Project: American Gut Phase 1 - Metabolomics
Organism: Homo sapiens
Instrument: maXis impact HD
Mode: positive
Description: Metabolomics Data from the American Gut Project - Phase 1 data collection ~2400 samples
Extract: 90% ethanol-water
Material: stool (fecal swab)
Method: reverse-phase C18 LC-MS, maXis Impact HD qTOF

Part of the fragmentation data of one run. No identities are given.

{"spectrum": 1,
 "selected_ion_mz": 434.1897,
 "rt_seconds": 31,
 "mz": [434.1895, 417.1694, 371.1162, 364.9612, 359.0738, 347.1636, 334.0682, 333.1365, 318.1665, 315.1023, 304.0243, 278.0545, 257.2013, 255.1527, 246.0493, 240.1644, 234.0784, 220.1101, 220.0487, 205.0565, 201.0531, 169.1016, 140.0706, 133.9704, 129.1372, 127.0868, 112.1083, 84.0807],
 "intensity": [100, 7, 8, 6, 9, 7, 7, 12, 7, 7, 7, 6, 7, 9, 7, 7, 7, 6, 6, 8, 7, 8, 8, 9, 15, 12, 7, 6]}

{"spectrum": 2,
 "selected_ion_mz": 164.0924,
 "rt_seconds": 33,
 "mz": [164.0964, 162.0753, 150.0136, 145.0488, 137.0838, 127.0376, 122.0590, 120.0801, 118.9407, 107.0523, 103.0545],
 "intensity": [100, 7, 5, 12, 8, 12, 6, 61, 6, 8, 9]}

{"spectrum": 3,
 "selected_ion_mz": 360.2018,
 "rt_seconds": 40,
 "mz": [196.1288, 195.1245, 167.0880, 166.0858, 149.0596, 133.0847, 121.0831, 120.0803],
 "intensity": [10, 77, 13, 100, 7, 4, 6, 30]}

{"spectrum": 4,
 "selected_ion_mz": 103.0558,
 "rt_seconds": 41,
 "mz": [103.0543, 95.0505, 77.0377],
 "intensity": [100, 4, 4]}

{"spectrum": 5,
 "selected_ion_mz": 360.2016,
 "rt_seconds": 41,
 "mz": [358.1343, 350.0971, 339.2256, 335.0417, 334.8838, 316.3242, 311.1646, 286.0687, 282.0945, 265.9771, 262.0191, 258.1167, 255.0004, 241.1102, 210.0398, 204.0388, 197.0491, 196.1289, 195.1240, 195.0958, 195.0126, 166.0877, 149.0682, 140.0695, 134.0922, 133.0856, 120.0821, 89.0644],
 "intensity": [5, 5, 4, 5, 5, 6, 4, 5, 5, 6, 5, 6, 5, 6, 6, 6, 6, 8, 54, 5, 4, 100, 5, 5, 5, 4, 45, 6]}

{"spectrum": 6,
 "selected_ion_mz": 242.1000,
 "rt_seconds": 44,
 "mz": [242.0988, 226.0680, 195.1189, 169.9350, 168.0090, 153.0508, 134.0964, 126.0783, 87.0551],
 "intensity": [100, 6, 9, 8, 10, 8, 9, 13, 9]}

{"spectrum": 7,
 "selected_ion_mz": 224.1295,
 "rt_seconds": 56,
 "mz": [224.1306, 213.0407, 206.1951, 200.8832, 195.0167, 184.9705, 171.8921, 167.1032, 165.0796, 165.0559, 163.0745, 142.0209, 133.0893, 130.9616, 125.0981, 121.8573, 121.0641, 121.0307, 120.0851, 117.9786, 109.9711, 93.9720],
 "intensity": [63, 10, 7, 8, 11, 7, 7, 12, 11, 100, 8, 9, 9, 8, 10, 8, 7, 20, 20, 8, 6, 8]}

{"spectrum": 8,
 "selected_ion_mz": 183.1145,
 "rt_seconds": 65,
 "mz": [179.9935, 177.9851, 164.9897, 161.1010, 160.9927, 159.9706, 148.0440, 143.9565, 141.9603, 138.9948, 131.9741, 130.9691, 128.0338, 117.9798, 116.0719, 113.9638, 97.9697],
 "intensity": [5, 21, 6, 13, 12, 100, 8, 10, 31, 10, 21, 8, 9, 17, 8, 52, 21]}

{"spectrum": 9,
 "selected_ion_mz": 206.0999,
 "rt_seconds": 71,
 "mz": [189.0733, 188.0713, 170.0627, 159.0912, 155.0627, 146.0608, 144.0818, 132.0815, 131.9734, 118.0635],
 "intensity": [18, 100, 5, 7, 6, 58, 10, 6, 4, 23]}

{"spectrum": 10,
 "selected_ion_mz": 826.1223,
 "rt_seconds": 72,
 "mz": [762.8884, 744.9226, 729.9677, 721.8588, 643.7561, 623.0225, 622.0324, 603.9778, 600.0511, 591.4014, 569.3993, 540.0137, 487.8931, 476.0049, 457.9826, 413.9690, 406.4106, 336.9554, 331.9534, 309.9445, 269.9389, 267.9374, 247.9431, 226.8866, 206.0968, 205.0981, 188.0738, 118.0638],
 "intensity": [4, 7, 4, 5, 4, 20, 100, 6, 7, 5, 5, 4, 5, 5, 4, 5, 7, 4, 5, 4, 4, 4, 6, 4, 5, 32, 12, 6]}

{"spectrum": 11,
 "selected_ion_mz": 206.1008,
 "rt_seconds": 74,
 "mz": [189.0737, 188.0717, 170.0595, 159.0932, 146.0606, 144.0818, 132.0811, 118.0641],
 "intensity": [13, 100, 5, 5, 30, 7, 4, 6]}

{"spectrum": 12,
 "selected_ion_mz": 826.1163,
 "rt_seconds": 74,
 "mz": [623.0282, 622.0327, 621.9681, 539.9984, 486.8994, 365.9721, 289.9433, 264.9612, 229.9189, 205.0959, 189.0799, 188.0706],
 "intensity": [20, 100, 7, 11, 4, 5, 5, 4, 4, 21, 5, 21]}

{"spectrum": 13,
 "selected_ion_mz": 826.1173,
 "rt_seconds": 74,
 "mz": [788.8399, 733.9135, 670.0989, 623.0416, 622.0309, 539.9990, 477.9959, 476.0056, 413.9919, 382.7592, 206.1022, 205.0979, 189.0745, 188.0720, 160.8507],
 "intensity": [4, 4, 5, 15, 100, 7, 5, 6, 4, 4, 9, 35, 6, 25, 5]}

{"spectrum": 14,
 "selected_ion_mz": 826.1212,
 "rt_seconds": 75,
 "mz": [623.0384, 622.0298, 558.0322, 540.0012, 410.0363, 205.0969, 188.0694],
 "intensity": [14, 100, 4, 12, 4, 21, 14]}

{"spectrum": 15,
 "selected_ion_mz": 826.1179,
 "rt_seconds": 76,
 "mz": [623.0323, 622.0296, 413.9806, 205.0959, 189.0791, 188.0708, 146.0634],
 "intensity": [15, 100, 6, 26, 4, 25, 8]}

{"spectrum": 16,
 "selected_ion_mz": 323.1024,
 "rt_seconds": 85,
 "mz": [323.1064, 321.1978, 321.1496, 318.1675, 295.1006, 293.1665, 292.8854, 279.1048, 278.0991, 277.0947, 251.0802, 251.0424, 241.0943, 234.0829, 233.0689, 227.0097, 213.0316, 207.0627, 205.0374, 203.9437, 202.8953, 201.9200, 199.1612, 181.0224, 163.0294, 158.0133, 143.0043, 139.9844],
 "intensity": [28, 7, 11, 6, 8, 8, 9, 8, 9, 100, 16, 7, 9, 11, 9, 7, 11, 45, 6, 11, 6, 8, 8, 7, 16, 12, 11, 11]}

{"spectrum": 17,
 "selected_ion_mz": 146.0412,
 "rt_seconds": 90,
 "mz": [146.0412, 141.0175, 135.0526, 133.0350, 126.0430, 125.0960, 124.0157, 123.0330, 118.9437, 108.0403, 104.0050, 102.9707, 100.9899, 84.9608, 74.9515],
 "intensity": [70, 35, 29, 100, 28, 38, 18, 24, 26, 51, 30, 35, 22, 18, 27]}

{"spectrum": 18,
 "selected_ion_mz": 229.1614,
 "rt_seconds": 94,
 "mz": [216.8924, 209.1342, 202.2144, 192.9386, 186.9579, 183.0732, 176.9998, 167.9960, 159.0069, 157.1363, 154.9443, 146.9626, 136.9267, 126.1109, 116.0703, 114.0732, 112.1218, 91.9416, 86.0947],
 "intensity": [11, 16, 8, 9, 15, 9, 17, 14, 12, 14, 16, 14, 15, 16, 100, 13, 14, 13, 44]}

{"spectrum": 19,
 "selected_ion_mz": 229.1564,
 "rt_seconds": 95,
 "mz": [229.1552, 226.9687, 225.1041, 217.1290, 205.0106, 204.9657, 181.9445, 159.9715, 155.0357, 145.9290, 133.9740, 116.0714, 86.0966, 84.9592],
 "intensity": [59, 5, 7, 5, 6, 9, 5, 4, 5, 11, 5, 100, 13, 5]}

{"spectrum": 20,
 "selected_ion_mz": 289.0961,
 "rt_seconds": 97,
 "mz": [286.9040, 272.0757, 256.9481, 246.9474, 238.9270, 231.0903, 228.9779, 227.2003, 225.1705, 219.1440, 211.1331, 197.0316, 195.0534, 188.0845, 186.9916, 175.1040, 156.0993, 143.1196, 135.0824, 130.0847, 113.0593, 107.0441],
 "intensity": [27, 37, 42, 22, 25, 100, 20, 46, 31, 21, 21, 20, 25, 60, 35, 35, 31, 27, 37, 28, 31, 35]}

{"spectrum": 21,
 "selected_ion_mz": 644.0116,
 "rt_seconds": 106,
 "mz": [644.0105, 640.9999, 640.2826, 625.2017, 622.0345, 617.8507, 603.0452, 602.0351, 590.1316, 557.1984, 551.1917, 521.9881, 477.1681, 475.9832, 440.4271, 435.9930, 416.4232, 414.0256, 406.9865, 366.1455, 362.4317, 325.1359, 307.9404, 283.9641, 268.0761, 242.0305, 140.0732, 139.0391],
 "intensity": [100, 14, 4, 7, 8, 4, 4, 7, 7, 5, 7, 6, 6, 8, 6, 6, 6, 5, 5, 5, 9, 6, 5, 7, 6, 7, 7, 4]}

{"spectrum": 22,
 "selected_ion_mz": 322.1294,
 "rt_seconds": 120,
 "mz": [320.1343, 319.6981, 317.1987, 306.1470, 305.1268, 303.1447, 301.0624, 299.0544, 280.2379, 276.9624, 276.0820, 268.2082, 262.1283, 258.1122, 238.0731, 233.0678, 225.0644, 220.8574, 219.0543, 205.1206, 189.0747, 183.0545, 177.0471, 173.1305, 163.0296, 149.9390, 115.9652, 97.0237],
 "intensity": [100, 49, 25, 30, 31, 74, 31, 31, 36, 33, 34, 24, 33, 26, 28, 27, 30, 39, 27, 34, 38, 24, 25, 34, 38, 24, 25, 31]}

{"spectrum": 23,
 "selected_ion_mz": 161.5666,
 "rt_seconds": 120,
 "mz": [148.0553, 139.9894, 139.1851, 139.0511, 138.8960, 135.9904, 126.0194, 122.0409, 116.0014, 112.0230, 111.0786, 98.9775, 97.0233],
 "intensity": [46, 24, 16, 100, 18, 18, 27, 20, 25, 19, 21, 22, 30]}

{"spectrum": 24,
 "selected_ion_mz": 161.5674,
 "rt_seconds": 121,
 "mz": [148.0590, 145.0187, 139.0529, 137.0129, 135.0500, 133.9694, 126.0444, 124.9937, 117.0373, 114.0559, 113.0404, 100.9899, 100.0268, 97.9939, 95.8728, 81.0464],
 "intensity": [100, 13, 53, 8, 32, 20, 47, 11, 45, 20, 17, 11, 14, 12, 26, 11]}

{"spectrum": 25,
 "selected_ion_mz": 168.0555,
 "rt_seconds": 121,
 "mz": [168.0551, 162.0068, 155.0514, 150.0397, 150.0147, 148.0551, 147.0425, 146.0273, 139.0507, 84.9592, 84.9408],
 "intensity": [100, 5, 8, 6, 4, 8, 11, 9, 12, 23, 6]}

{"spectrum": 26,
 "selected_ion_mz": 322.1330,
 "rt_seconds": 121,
 "mz": [322.1299, 320.1397, 319.1370],
 "intensity": [5, 100, 9]}

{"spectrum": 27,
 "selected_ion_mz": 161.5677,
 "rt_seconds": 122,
 "mz": [148.0585, 147.0537, 145.0174, 144.0037, 141.9574, 140.0524, 139.0519, 137.0134, 135.0503, 127.0462, 126.0455, 121.0067, 119.0028, 116.0749, 113.0377, 104.0308, 98.9753],
 "intensity": [100, 12, 22, 6, 12, 8, 74, 5, 49, 15, 49, 6, 21, 7, 21, 15, 16]}

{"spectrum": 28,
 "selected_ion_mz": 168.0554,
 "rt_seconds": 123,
 "mz": [168.0556, 163.0304, 162.0106, 159.0467, 158.9925, 154.9725, 149.0151, 148.0591, 146.0445, 145.0175, 143.9966, 139.0515, 135.0468, 133.0352, 132.9812, 132.0862, 126.0456, 125.0545, 124.0882, 114.9482, 113.1419, 104.0326, 102.9674, 84.9613],
 "intensity": [100, 5, 3, 2, 2, 3, 2, 11, 2, 3, 2, 9, 6, 2, 1, 1, 5, 2, 2, 1, 3, 3, 2, 4]}

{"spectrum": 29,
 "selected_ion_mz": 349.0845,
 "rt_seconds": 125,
 "mz": [349.0867, 339.0992, 327.0466, 326.2842, 324.8481, 324.1393, 321.9179, 306.9645, 301.1571, 293.0648, 285.0998, 276.2863, 262.0217, 228.1077, 227.0558, 219.0316, 216.0182, 204.9322, 199.0751, 193.1359, 193.0210, 175.1202, 165.0142, 159.0360, 158.0983, 149.0570, 145.0216, 133.0142],
 "intensity": [100, 7, 15, 10, 7, 7, 14, 9, 7, 11, 11, 11, 11, 7, 8, 16, 7, 9, 8, 12, 9, 7, 11, 12, 9, 8, 7, 13]}

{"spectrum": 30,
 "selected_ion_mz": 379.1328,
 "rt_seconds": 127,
 "mz": [377.1835, 377.1454, 377.0119, 371.2674, 364.1582, 360.1284, 356.1962, 346.1916, 334.1776, 328.3955, 319.0584, 311.9845, 310.8778, 307.0829, 298.9132, 261.1452, 258.0848, 247.0012, 240.0893, 212.9124, 204.9839, 204.0534, 203.0071, 193.1076, 181.0663, 136.0376, 131.0009, 117.0553],
 "intensity": [33, 100, 24, 16, 17, 29, 21, 24, 20, 22, 18, 18, 19, 25, 16, 20, 17, 20, 25, 17, 30, 31, 20, 20, 18, 18, 26, 21]}
